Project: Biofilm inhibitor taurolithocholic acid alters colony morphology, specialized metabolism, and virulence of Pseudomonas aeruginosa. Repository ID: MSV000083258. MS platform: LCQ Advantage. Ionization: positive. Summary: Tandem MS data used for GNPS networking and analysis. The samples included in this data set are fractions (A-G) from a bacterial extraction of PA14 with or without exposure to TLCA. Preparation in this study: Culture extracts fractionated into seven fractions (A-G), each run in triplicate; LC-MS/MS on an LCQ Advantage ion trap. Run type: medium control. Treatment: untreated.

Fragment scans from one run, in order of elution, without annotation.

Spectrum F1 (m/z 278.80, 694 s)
ms2 = [(148.83,999),(162.81,56),(166.66,482),(168.74,17),(170.85,33),(175.74,94),(180.82,47),(203.72,450),(204.52,870),(205.74,25),(221.49,17),(242.90,142),(245.78,26),(250.58,85),(260.18,34),(260.95,32),(278.85,366)]

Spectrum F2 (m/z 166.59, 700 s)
ms2 = [(92.96,41),(104.65,126),(106.73,13),(120.76,65),(134.35,67),(137.68,14),(138.62,214),(148.63,555),(151.34,21),(152.15,18),(165.08,152),(166.79,999)]

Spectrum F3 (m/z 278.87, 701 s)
ms2 = [(86.44,24),(115.89,72),(148.74,281),(166.49,579),(186.57,43),(188.86,19),(194.68,19),(203.61,117),(204.52,999),(219.02,40),(249.88,31),(250.74,52),(260.74,77),(261.56,34),(278.85,271)]

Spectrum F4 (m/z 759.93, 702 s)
ms2 = [(238.59,59),(266.64,50),(280.85,63),(282.75,51),(297.06,61),(298.50,914),(299.48,404),(300.57,358),(354.69,67),(358.39,262),(359.38,107),(360.21,71),(414.77,106),(428.76,294),(429.77,369),(430.70,206),(502.78,386),(503.75,999),(504.75,314),(741.55,127),(742.52,98),(759.92,187)]

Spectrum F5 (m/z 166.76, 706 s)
ms2 = [(104.66,48),(105.87,20),(106.84,49),(120.38,50),(124.61,33),(130.75,41),(132.74,31),(133.94,49),(134.72,50),(137.02,26),(138.03,33),(138.77,41),(139.52,12),(148.82,244),(152.30,115),(166.81,999)]

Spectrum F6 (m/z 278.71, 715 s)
ms2 = [(142.88,47),(148.64,277),(156.83,17),(166.69,453),(189.66,29),(191.48,44),(200.06,20),(204.48,999),(214.62,12),(218.73,15),(220.77,30),(222.55,36),(260.30,304),(261.00,131),(263.50,12),(278.91,362)]

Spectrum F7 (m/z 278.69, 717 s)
ms2 = [(112.50,28),(148.71,210),(151.50,55),(166.53,329),(185.82,27),(197.02,81),(200.33,150),(204.54,999),(219.62,52),(232.75,26),(242.43,133),(245.53,19),(249.76,134),(259.98,287),(260.72,252),(261.79,14),(263.16,55),(278.95,318)]

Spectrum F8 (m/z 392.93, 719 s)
ms2 = [(112.25,33),(113.51,62),(148.13,27),(148.86,650),(149.83,354),(150.94,34),(166.74,298),(167.63,186),(181.96,25),(258.23,27),(259.41,99),(260.57,441),(261.52,358),(262.36,79),(278.00,17),(278.74,517),(279.67,999),(280.56,84),(336.47,12),(374.73,18),(383.98,11),(390.97,12)]

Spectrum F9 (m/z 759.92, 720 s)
ms2 = [(280.82,60),(282.95,59),(297.44,95),(298.48,999),(299.47,375),(300.42,242),(355.01,56),(355.92,55),(358.65,157),(359.38,56),(360.46,114),(415.70,49),(428.76,345),(429.74,293),(430.74,114),(502.83,538),(503.70,614),(504.71,565),(741.55,156),(751.30,52),(757.95,56),(760.12,60)]

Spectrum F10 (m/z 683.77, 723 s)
ms2 = [(224.66,18),(266.58,35),(281.00,20),(284.54,29),(297.84,17),(316.14,28),(340.82,11),(354.70,102),(356.57,11),(357.52,24),(358.40,261),(372.47,16),(390.37,12),(428.09,26),(428.73,999),(444.66,40),(460.13,13),(460.74,13),(571.53,14),(650.46,14),(683.83,62)]

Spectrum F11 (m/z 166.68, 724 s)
ms2 = [(74.78,61),(104.75,81),(106.79,62),(108.81,28),(119.83,159),(120.92,82),(122.77,39),(138.86,56),(148.67,511),(149.81,18),(152.50,47),(163.43,27),(164.85,27),(166.82,999)]

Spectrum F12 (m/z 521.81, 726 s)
ms2 = [(221.60,26),(271.56,18),(283.46,24),(297.40,108),(298.48,13),(305.13,22),(333.22,69),(337.17,25),(346.62,16),(348.78,32),(351.03,63),(365.71,41),(381.41,40),(382.44,12),(395.41,424),(396.87,19),(398.88,22),(409.57,999),(438.11,39),(468.32,25),(478.10,16),(521.79,205)]

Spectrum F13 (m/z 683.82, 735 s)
ms2 = [(238.42,12),(268.72,18),(284.76,20),(298.29,28),(312.45,14),(354.73,156),(357.55,31),(358.43,283),(370.98,12),(372.67,13),(386.28,20),(428.08,50),(428.75,999),(444.75,21),(446.40,21),(459.86,13),(460.58,11),(650.82,15),(662.01,10),(683.69,95)]

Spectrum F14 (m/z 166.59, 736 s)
ms2 = [(60.68,38),(106.86,12),(119.83,174),(120.83,117),(127.88,25),(133.60,50),(134.59,58),(138.80,137),(148.67,677),(149.75,44),(151.90,119),(166.79,999)]

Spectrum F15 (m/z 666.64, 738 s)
ms2 = [(392.92,379),(489.01,710),(604.38,710),(630.84,154),(664.21,54),(666.38,999)]

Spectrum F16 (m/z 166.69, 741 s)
ms2 = [(104.63,22),(119.98,128),(120.76,40),(133.54,20),(134.68,36),(138.70,91),(141.92,11),(148.70,315),(149.68,28),(152.51,58),(164.87,58),(166.84,999)]

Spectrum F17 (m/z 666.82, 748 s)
ms2 = [(568.50,484),(594.01,905),(623.99,999),(638.31,92),(666.99,373)]

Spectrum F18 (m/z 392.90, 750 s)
ms2 = [(108.54,14),(112.48,53),(113.47,55),(142.86,25),(148.96,531),(149.94,257),(150.94,104),(166.66,330),(167.63,104),(168.60,47),(180.98,25),(243.93,12),(257.25,16),(259.54,64),(260.50,392),(261.45,524),(262.24,19),(277.86,20),(278.69,662),(279.70,999),(280.73,60),(391.10,14)]

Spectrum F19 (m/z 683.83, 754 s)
ms2 = [(224.74,11),(266.95,11),(285.19,15),(298.56,25),(342.53,18),(354.59,125),(356.92,23),(358.35,161),(370.50,19),(385.86,13),(388.86,12),(415.02,18),(428.72,999),(444.41,80),(460.31,13),(582.12,14),(665.25,43),(683.72,185)]

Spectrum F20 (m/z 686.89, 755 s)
ms2 = [(283.69,61),(299.88,38),(327.74,91),(342.69,61),(354.81,67),(356.74,220),(357.81,115),(358.75,166),(359.55,155),(360.49,76),(428.76,393),(429.94,908),(430.82,999),(431.73,553),(445.67,39),(639.30,47),(652.83,41),(668.42,46),(685.03,254),(686.86,357)]

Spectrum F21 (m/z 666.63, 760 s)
ms2 = [(564.92,621),(634.95,999),(639.60,160)]

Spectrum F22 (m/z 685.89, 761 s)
ms2 = [(298.20,53),(354.68,32),(355.90,40),(356.69,101),(358.40,144),(359.63,115),(360.59,79),(428.79,607),(429.73,999),(430.75,688),(445.57,57),(460.78,37),(461.92,32),(667.65,48),(685.80,217)]

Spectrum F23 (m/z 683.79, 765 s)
ms2 = [(224.72,11),(268.65,12),(281.06,30),(298.35,37),(354.72,225),(356.71,17),(358.34,221),(372.53,14),(383.13,17),(394.46,11),(428.73,999),(444.63,27),(446.38,24),(459.91,44),(488.54,20),(539.46,18),(573.23,16),(639.72,24),(650.43,26),(666.57,14),(683.78,100)]

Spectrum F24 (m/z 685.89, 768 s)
ms2 = [(294.87,26),(298.16,39),(354.79,101),(355.63,79),(356.80,61),(358.52,92),(359.41,97),(360.35,165),(373.88,30),(428.77,637),(429.78,999),(430.80,692),(445.86,37),(461.56,24),(667.50,35),(685.82,170)]

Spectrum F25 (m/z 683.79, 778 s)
ms2 = [(284.61,15),(294.66,12),(298.33,16),(354.78,69),(357.20,13),(358.37,202),(372.79,23),(386.04,17),(428.74,999),(444.67,35),(460.33,31),(666.22,13),(683.87,160)]

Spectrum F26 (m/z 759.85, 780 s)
ms2 = [(266.78,67),(268.88,34),(280.80,62),(281.87,57),(298.45,999),(299.49,359),(300.49,144),(312.44,41),(354.82,66),(356.76,38),(358.45,90),(415.81,61),(416.68,36),(428.76,338),(429.80,268),(430.71,77),(502.76,444),(503.71,684),(504.72,346),(741.55,179),(758.06,33),(759.65,40)]

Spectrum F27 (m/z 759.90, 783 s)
ms2 = [(266.79,117),(280.84,92),(282.13,78),(284.53,110),(285.62,87),(297.65,137),(298.54,999),(299.58,614),(300.48,377),(313.35,91),(358.33,203),(359.40,146),(416.67,74),(428.77,449),(429.82,348),(430.76,219),(502.70,743),(503.69,873),(504.68,454),(741.58,137),(757.91,75),(759.88,81)]

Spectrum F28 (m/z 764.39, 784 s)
ms2 = [(268.86,423),(297.45,148),(300.23,497),(302.55,305),(358.05,220),(370.74,200),(385.20,468),(503.71,384),(506.37,868),(508.83,456),(535.94,355),(570.57,403),(574.60,380),(613.15,193),(674.00,735),(687.76,266),(693.41,270),(717.83,245),(720.70,999),(739.22,838),(746.09,144),(746.85,390)]

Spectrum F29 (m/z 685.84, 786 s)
ms2 = [(238.77,50),(266.71,33),(324.91,41),(354.72,82),(355.82,101),(356.83,52),(358.06,56),(358.89,222),(360.32,107),(372.31,24),(382.29,21),(386.31,22),(428.15,32),(428.79,649),(429.81,999),(430.78,471),(462.08,34),(667.64,46),(668.76,20),(685.84,106)]

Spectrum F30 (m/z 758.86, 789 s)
ms2 = [(266.87,46),(280.89,96),(282.12,143),(283.60,32),(284.72,99),(297.72,85),(298.51,999),(299.48,82),(312.72,47),(343.65,25),(354.73,80),(357.84,70),(358.52,126),(359.57,42),(414.74,37),(428.71,446),(429.68,131),(502.67,864),(503.61,206),(740.46,125),(756.97,53),(758.85,42)]

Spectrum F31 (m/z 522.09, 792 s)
ms2 = [(273.15,16),(297.59,44),(299.69,25),(304.92,17),(332.31,20),(333.75,29),(348.98,15),(350.12,24),(351.21,15),(365.49,26),(377.73,13),(381.58,12),(382.69,17),(393.70,19),(394.99,90),(395.63,287),(408.73,46),(409.63,999),(443.62,16),(483.67,12),(492.91,14),(521.77,306)]

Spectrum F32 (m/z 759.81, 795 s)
ms2 = [(266.86,65),(280.83,106),(281.71,59),(284.48,92),(297.62,89),(298.56,992),(299.53,404),(300.48,178),(312.65,58),(354.82,84),(358.16,65),(358.79,133),(359.57,100),(360.44,103),(416.58,84),(428.71,280),(429.71,399),(430.80,158),(502.69,429),(503.71,999),(504.65,230),(741.55,244)]

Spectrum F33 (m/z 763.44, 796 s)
ms2 = [(282.21,376),(297.80,999),(298.52,488),(299.66,883),(300.51,439),(301.52,836),(302.46,650),(310.89,404),(343.82,333),(359.44,139),(389.71,142),(418.00,330),(430.64,353),(431.71,154),(488.60,147),(504.72,961),(505.84,849),(583.66,567),(619.86,680),(691.88,173),(719.77,185),(745.37,658)]

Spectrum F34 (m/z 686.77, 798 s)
ms2 = [(282.81,22),(300.58,51),(354.72,32),(356.84,113),(358.04,150),(359.51,170),(360.72,61),(428.74,534),(429.82,422),(430.76,999),(431.85,107),(446.20,46),(446.85,57),(652.63,61),(668.47,83),(684.94,24),(686.56,28),(687.17,22)]

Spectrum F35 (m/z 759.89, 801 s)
ms2 = [(268.89,72),(280.79,187),(282.09,240),(284.09,92),(297.86,132),(298.55,940),(299.52,603),(300.52,260),(354.94,142),(356.15,75),(358.60,354),(359.53,120),(360.50,86),(428.66,440),(429.72,281),(430.77,168),(502.80,522),(503.72,999),(504.72,566),(519.65,94),(741.61,199),(759.88,77)]

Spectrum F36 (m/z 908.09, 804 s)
ms2 = [(340.58,192),(354.83,631),(355.59,884),(360.41,184),(366.78,523),(428.76,999),(429.67,328),(430.71,199),(503.45,540),(508.75,362),(652.56,205),(667.41,179),(706.09,277),(756.90,162),(819.84,355),(833.01,246),(837.32,749),(848.54,861),(851.72,985),(878.82,176),(887.96,584),(889.23,163)]

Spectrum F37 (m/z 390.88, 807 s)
ms2 = [(112.43,47),(148.83,999),(162.75,20),(165.69,17),(166.66,537),(180.69,25),(259.52,106),(260.45,292),(277.61,21),(278.65,918),(376.64,12)]

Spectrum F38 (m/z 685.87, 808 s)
ms2 = [(238.51,60),(354.74,144),(355.72,98),(356.80,80),(357.93,59),(358.57,107),(359.46,118),(360.48,73),(372.40,71),(386.94,35),(427.95,88),(428.77,737),(429.87,999),(430.77,582),(445.71,31),(446.62,66),(460.94,34),(549.88,29),(667.58,111),(668.55,37),(685.87,209)]

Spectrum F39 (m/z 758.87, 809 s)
ms2 = [(266.77,55),(268.45,29),(280.83,119),(282.00,29),(282.64,66),(284.61,50),(297.87,137),(298.48,787),(299.58,199),(312.14,26),(354.88,93),(358.57,170),(359.51,77),(428.75,441),(429.73,105),(444.67,38),(502.70,999),(503.75,290),(740.10,45),(740.76,63),(741.59,36),(757.12,40)]

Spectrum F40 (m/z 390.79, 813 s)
ms2 = [(112.49,51),(148.85,999),(162.75,14),(166.57,505),(180.54,18),(259.22,26),(260.34,212),(278.65,704),(358.68,11)]

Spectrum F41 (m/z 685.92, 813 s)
ms2 = [(224.54,52),(268.05,30),(298.97,69),(354.75,152),(355.80,173),(356.79,56),(358.43,210),(359.44,82),(360.47,118),(371.78,32),(428.74,553),(429.77,999),(430.73,757),(444.66,30),(461.44,41),(651.01,29),(685.81,322)]

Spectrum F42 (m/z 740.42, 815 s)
ms2 = [(496.32,56),(511.91,287),(542.91,110),(547.09,103),(593.40,145),(626.67,203),(695.68,265),(722.36,44),(740.08,999)]

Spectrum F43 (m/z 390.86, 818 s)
ms2 = [(110.71,12),(112.60,45),(148.87,999),(162.86,19),(165.85,27),(166.63,467),(258.70,15),(259.90,80),(260.54,173),(277.69,19),(278.63,860)]

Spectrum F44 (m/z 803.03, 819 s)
ms2 = [(408.09,98),(412.80,516),(459.95,631),(504.70,490),(584.99,260),(625.14,302),(704.23,87),(723.09,53),(725.67,95),(727.90,180),(735.22,263),(748.43,162),(757.83,129),(766.98,164),(770.55,248),(803.13,999)]

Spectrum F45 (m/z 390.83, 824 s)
ms2 = [(111.66,13),(112.64,42),(148.83,999),(149.52,11),(162.70,14),(165.98,14),(166.67,493),(180.56,16),(258.93,30),(259.71,72),(260.40,242),(277.44,12),(278.61,983),(298.75,11)]

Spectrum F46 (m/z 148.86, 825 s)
ms2 = [(99.83,14),(104.83,26),(106.60,29),(115.48,27),(116.59,74),(130.54,89),(134.50,70),(148.88,999)]

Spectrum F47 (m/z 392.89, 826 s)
ms2 = [(110.78,15),(112.51,61),(113.37,25),(148.84,719),(149.90,374),(150.98,29),(163.17,15),(166.04,28),(166.80,326),(167.73,172),(180.42,34),(205.81,24),(259.60,71),(260.47,321),(261.29,608),(262.51,20),(278.60,470),(279.62,999),(280.63,60),(334.14,19),(340.20,18),(392.86,39)]

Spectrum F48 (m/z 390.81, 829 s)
ms2 = [(112.45,38),(148.86,999),(166.66,452),(259.64,55),(260.39,251),(277.74,21),(278.61,835)]

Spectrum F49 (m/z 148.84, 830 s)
ms2 = [(72.68,12),(92.79,11),(102.81,32),(104.68,63),(107.03,19),(116.44,75),(120.51,19),(130.54,52),(134.28,79),(148.80,999)]

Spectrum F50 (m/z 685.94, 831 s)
ms2 = [(238.50,69),(294.86,47),(299.81,44),(300.69,65),(354.80,124),(355.78,104),(356.69,73),(358.47,210),(359.58,191),(360.51,65),(371.83,32),(374.63,81),(427.92,63),(428.80,902),(429.78,999),(430.79,837),(445.83,70),(651.55,45),(667.53,107),(684.00,70),(685.81,281)]

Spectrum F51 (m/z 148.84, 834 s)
ms2 = [(72.67,56),(102.76,13),(105.05,21),(106.77,21),(116.51,87),(120.68,51),(129.68,17),(130.58,100),(146.97,41),(148.82,999)]

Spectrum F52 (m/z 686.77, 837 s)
ms2 = [(286.89,29),(299.71,35),(354.67,28),(355.73,42),(356.80,65),(358.33,51),(359.40,88),(360.49,144),(361.43,48),(400.71,21),(428.76,408),(429.73,510),(430.75,999),(431.77,178),(446.54,69),(570.88,38),(652.35,20),(667.78,22),(668.57,34)]

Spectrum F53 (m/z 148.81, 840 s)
ms2 = [(72.42,19),(85.90,65),(94.59,12),(102.53,10),(116.42,43),(120.46,42),(129.84,18),(130.53,78),(131.68,22),(146.92,34),(148.85,999)]

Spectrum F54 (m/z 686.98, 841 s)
ms2 = [(240.18,111),(284.85,38),(298.92,40),(344.30,52),(354.82,65),(356.85,196),(358.45,161),(359.72,284),(360.44,150),(361.53,201),(428.77,488),(429.85,767),(430.76,999),(431.65,818),(446.59,87),(652.84,42),(669.80,44),(685.09,53),(686.86,372)]

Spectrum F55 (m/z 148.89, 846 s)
ms2 = [(72.97,10),(116.41,61),(117.77,12),(120.56,15),(121.89,5),(130.59,75),(131.67,12),(133.79,67),(134.47,27),(135.91,9),(148.80,999)]

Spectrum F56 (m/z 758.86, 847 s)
ms2 = [(243.09,20),(266.82,51),(280.91,120),(282.43,93),(297.51,31),(298.45,999),(299.48,126),(312.54,33),(342.37,37),(354.82,100),(358.53,292),(359.52,29),(372.45,25),(415.67,24),(428.69,348),(429.76,116),(444.69,67),(502.71,713),(503.70,316),(739.64,37),(740.76,107),(758.91,33)]

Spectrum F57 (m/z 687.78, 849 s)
ms2 = [(285.54,103),(354.85,89),(356.85,98),(357.92,165),(359.53,240),(360.38,202),(361.52,154),(428.78,376),(430.00,529),(430.87,999),(431.78,690),(432.80,245),(445.39,54),(447.49,55),(462.85,156),(630.95,48),(647.08,71),(652.06,64),(657.23,60),(669.40,116),(686.13,160),(687.74,173)]

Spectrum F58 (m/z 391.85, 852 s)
ms2 = [(111.86,25),(112.68,40),(148.87,608),(149.78,17),(166.66,314),(167.61,15),(257.23,13),(258.02,12),(259.35,70),(260.38,486),(277.63,20),(278.64,999),(279.75,10)]

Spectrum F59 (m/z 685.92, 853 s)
ms2 = [(240.92,24),(268.80,33),(284.46,59),(298.72,40),(354.66,108),(355.76,65),(356.86,28),(357.71,49),(358.49,166),(359.59,170),(360.55,205),(428.76,746),(429.77,999),(430.80,606),(444.61,82),(461.75,27),(649.83,41),(667.42,116),(684.15,187),(685.81,208)]

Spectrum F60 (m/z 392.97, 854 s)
ms2 = [(112.46,95),(132.07,20),(148.87,723),(149.89,514),(150.75,70),(164.72,17),(166.55,308),(167.65,128),(168.63,58),(182.37,32),(198.88,19),(247.90,18),(259.72,47),(260.52,411),(261.38,539),(262.26,54),(278.01,34),(278.72,360),(279.69,999),(280.60,117),(379.77,20),(392.95,30)]

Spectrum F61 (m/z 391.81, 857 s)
ms2 = [(112.48,53),(148.85,861),(165.93,20),(166.69,273),(256.86,11),(259.08,27),(260.32,685),(277.55,13),(278.64,999)]

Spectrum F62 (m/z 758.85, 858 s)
ms2 = [(238.13,45),(266.74,71),(280.77,167),(281.83,41),(282.70,50),(283.63,41),(296.06,36),(298.47,999),(299.45,144),(312.47,46),(354.73,45),(355.78,46),(357.66,39),(358.48,211),(359.43,70),(428.68,380),(429.67,141),(445.10,38),(502.75,942),(503.73,393),(740.06,33),(740.72,92)]

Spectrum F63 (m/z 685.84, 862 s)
ms2 = [(281.80,24),(285.96,35),(298.70,47),(354.71,155),(355.76,117),(356.86,81),(358.33,283),(359.43,128),(360.46,98),(370.72,33),(371.98,36),(428.77,735),(429.78,999),(430.75,929),(444.83,38),(446.66,36),(447.89,61),(610.67,29),(652.35,34),(667.18,52),(667.87,97),(685.90,165)]
